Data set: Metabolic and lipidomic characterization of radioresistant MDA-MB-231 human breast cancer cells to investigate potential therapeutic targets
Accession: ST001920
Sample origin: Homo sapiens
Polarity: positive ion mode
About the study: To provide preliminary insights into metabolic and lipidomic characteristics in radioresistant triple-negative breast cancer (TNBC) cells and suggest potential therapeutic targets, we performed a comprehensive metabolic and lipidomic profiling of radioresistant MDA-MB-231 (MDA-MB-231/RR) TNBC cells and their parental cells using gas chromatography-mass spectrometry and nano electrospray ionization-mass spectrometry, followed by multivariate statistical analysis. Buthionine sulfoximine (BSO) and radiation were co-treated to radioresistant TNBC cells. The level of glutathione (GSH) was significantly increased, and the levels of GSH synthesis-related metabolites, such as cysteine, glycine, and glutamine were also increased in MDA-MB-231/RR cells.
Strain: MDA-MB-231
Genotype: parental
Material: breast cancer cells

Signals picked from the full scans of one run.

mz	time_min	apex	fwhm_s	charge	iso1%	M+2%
607.0	1.31	1.8e4	4	-	-	-
750.3	1.31	1.8e4	5	-	-	-
1072.4	1.31	1.7e4	1	-	-	-
592.7	1.31	3.2e4	2	-	-	-
624.9	1.31	2.9e4	9	-	-	-
796.2	1.31	1.8e4	6	-	-	-
596.4	1.31	1.7e4	3	-	-	-
685.1	1.31	1.7e4	3	-	-	-
596.0	1.31	2.1e4	4	-	-	-
797.4	1.31	1.8e4	4	-	-	-
576.6	1.32	2.2e4	4	-	-	-
944.1	1.32	1.8e4	2	-	-	-
768.5	1.32	3.0e4	9	-	-	-
733.7	1.32	2.7e4	4	-	-	-
808.5	1.32	2.6e4	4	-	-	-
821.3	1.32	2.4e4	2	-	-	-
810.5	1.32	2.4e4	12	-	-	-
985.4	1.32	2.3e4	8	-	-	-
896.2	1.32	2.2e4	1	-	-	-
1072.1	1.32	1.9e4	7	1	83	-
810.1	1.32	1.6e4	6	-	-	-
578.6	1.32	3.1e4	4	-	-	-
615.1	1.32	2.3e4	8	1	63	-
640.2	1.32	1.8e4	8	-	-	-
764.4	1.32	1.8e4	1	-	-	-
775.9	1.32	1.7e4	4	-	-	-
595.3	1.32	2.6e4	1	-	-	-
596.0	1.32	2.1e4	1	-	-	-
563.5	1.32	2.0e4	1	-	-	-
806.5	1.32	1.9e4	4	-	-	-
1086.7	1.32	1.9e4	1	-	-	-
1035.2	1.32	1.8e4	15	-	-	-
824.6	1.32	1.8e4	2	-	-	-
1043.1	1.32	1.7e4	3	-	-	-
629.0	1.32	1.7e4	21	-	-	-
742.5	1.32	1.6e4	1	-	-	-
799.7	1.32	2.7e4	8	-	-	-
808.7	1.32	2.3e4	2	-	-	-
744.4	1.32	2.0e4	10	-	-	-
1066.3	1.32	1.9e4	1	-	-	-
